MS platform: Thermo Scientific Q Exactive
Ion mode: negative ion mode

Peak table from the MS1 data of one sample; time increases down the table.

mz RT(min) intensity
147.039 12.31 4.0e4
150.056 12.31 3.7e4
244.113 12.33 3.2e5
289.050 12.33 1.3e5
134.865 12.33 1.2e5
331.097 12.33 6.5e4
196.073 12.33 4.5e4
197.039 12.36 1.4e5
223.138 12.36 6.9e4
475.133 12.36 5.6e4
165.050 12.36 4.9e4
346.116 12.36 4.8e4
392.141 12.36 4.8e4
325.118 12.36 4.1e4
135.971 12.38 1.7e5
285.001 12.38 1.5e5
245.043 12.38 9.8e4
234.048 12.41 1.5e5
116.972 12.41 1.3e5
377.130 12.41 5.0e4
122.024 12.41 4.8e4
173.082 12.41 3.9e4
219.037 12.43 9.1e4
236.045 12.43 5.0e4
368.096 12.43 4.7e4
118.969 12.43 4.6e4
326.049 12.43 4.4e4
74.015 12.45 6.6e4
192.958 12.45 5.3e4
112.985 12.48 1.1e5
233.053 12.48 4.9e4
155.874 12.48 3.9e4
261.067 12.50 2.9e5
246.056 12.53 1.0e5
106.041 12.55 1.0e5
224.803 12.57 5.3e4
141.070 12.65 7.4e4
96.977 12.67 5.1e4
136.863 12.67 3.7e4
77.015 12.70 1.4e5
173.957 12.70 4.7e4
162.960 12.72 3.8e4
265.083 12.75 4.2e5
135.045 12.75 1.9e5
119.947 12.75 7.3e4
221.104 12.75 3.7e4
359.125 12.77 2.9e5
173.957 12.77 6.5e4
381.107 12.77 4.7e4
301.135 12.82 5.5e4
197.054 12.85 9.1e4
97.041 12.85 7.9e4
200.029 12.85 7.8e4
145.014 12.94 1.3e5
101.981 12.94 5.7e4
181.009 12.97 1.6e5
357.109 12.97 1.4e5
77.015 13.02 1.7e5
140.964 13.02 8.9e4
126.859 13.02 3.8e4
270.942 13.02 3.6e4
256.995 13.04 2.0e5
115.003 13.04 9.8e4
338.998 13.04 6.4e4
236.992 13.04 6.1e4
280.957 13.04 4.2e4
99.006 13.07 3.3e5
143.991 13.07 1.7e5
223.020 13.07 1.4e5
204.970 13.07 1.2e5
381.009 13.07 8.3e4
365.031 13.07 4.3e4
132.982 13.09 2.8e5
299.006 13.09 2.0e5
90.971 13.09 1.5e5
283.028 13.09 1.2e5
246.981 13.09 1.0e5
141.070 13.09 9.3e4
322.967 13.09 6.6e4
240.964 13.09 4.7e4
374.992 13.09 4.2e4
359.015 13.09 4.1e4
143.021 13.12 5.8e4
80.917 13.12 5.1e4
313.931 13.17 1.6e5
358.043 13.19 9.5e4
298.022 13.19 8.3e4
202.033 13.19 6.2e4
145.050 13.22 2.8e5
146.908 13.22 1.7e5
222.036 13.22 1.1e5
88.040 13.22 9.2e4
282.057 13.22 9.2e4
118.010 13.24 3.3e5
218.006 13.24 2.9e5
176.009 13.24 1.3e5
281.073 13.24 1.1e5
158.043 13.24 1.1e5
174.008 13.26 1.4e5
341.094 13.26 1.0e5
400.131 13.26 1.0e5
417.080 13.26 9.5e4
303.055 13.26 4.9e4
293.019 13.26 4.8e4
216.902 13.26 4.8e4
127.001 13.26 4.7e4
145.062 13.26 4.6e4
535.153 13.26 4.4e4
144.066 13.26 4.0e4
558.120 13.26 3.8e4
216.028 13.26 3.7e4
287.103 13.26 3.7e4
401.102 13.26 3.6e4
276.040 13.29 2.5e5
216.019 13.29 2.1e5
201.071 13.29 1.3e5
319.099 13.29 9.7e4
190.037 13.29 9.5e4
220.996 13.29 9.1e4
394.114 13.29 8.9e4
476.117 13.29 6.7e4
357.059 13.29 4.9e4
335.062 13.29 4.2e4
171.020 13.29 4.2e4
178.006 13.29 3.9e4
275.065 13.29 3.6e4
218.999 13.29 3.6e4
335.077 13.31 1.2e5
303.131 13.31 1.1e5
171.066 13.31 7.7e4
219.007 13.31 6.6e4
425.123 13.31 5.2e4
302.119 13.31 5.1e4
317.129 13.31 4.8e4
416.096 13.31 4.7e4
336.060 13.31 3.7e4
305.079 13.34 1.8e5
385.131 13.34 1.3e5
376.110 13.34 8.2e4
256.086 13.34 6.5e4
217.104 13.34 5.2e4
75.029 13.34 4.7e4
170.082 13.34 3.8e4
111.020 13.36 2.2e5
77.015 13.36 2.1e5
260.062 13.36 9.2e4
162.068 13.36 9.0e4
285.120 13.36 8.8e4
249.016 13.36 8.7e4
200.041 13.36 7.3e4
369.993 13.36 7.0e4
99.009 13.36 6.9e4
314.945 13.36 3.8e4
275.056 13.38 1.4e5
293.015 13.38 1.2e5
338.004 13.38 9.9e4
103.957 13.38 9.1e4
165.019 13.38 9.0e4
148.906 13.38 7.7e4
316.052 13.38 7.2e4
350.122 13.38 6.8e4
237.109 13.38 6.7e4
441.193 13.38 3.9e4
349.119 13.38 3.7e4
125.855 13.38 3.7e4
212.834 13.41 2.2e5
214.833 13.41 1.8e5
246.041 13.41 1.3e5
250.981 13.41 1.1e5
398.123 13.41 1.0e5
221.030 13.41 9.8e4
210.931 13.41 7.1e4
214.039 13.41 6.9e4
171.957 13.41 6.6e4
216.830 13.41 5.9e4
252.978 13.41 4.1e4
215.837 13.43 4.0e5
217.836 13.43 1.8e5
294.013 13.43 9.7e4
232.924 13.43 9.5e4
234.976 13.43 7.4e4
141.071 13.43 7.3e4
201.057 13.43 5.2e4
342.065 13.43 5.2e4
197.994 13.43 3.8e4
118.010 13.46 4.2e5
202.026 13.46 2.3e5
208.934 13.46 1.7e5
116.035 13.46 8.2e4
237.950 13.46 4.7e4
178.983 13.46 4.0e4
293.028 13.46 3.8e4
75.029 13.46 3.8e4
160.025 13.48 1.3e5
140.963 13.48 8.7e4
74.045 13.48 7.2e4
356.171 13.48 6.7e4
175.995 13.48 5.3e4
174.954 13.48 5.2e4
94.030 13.48 5.1e4
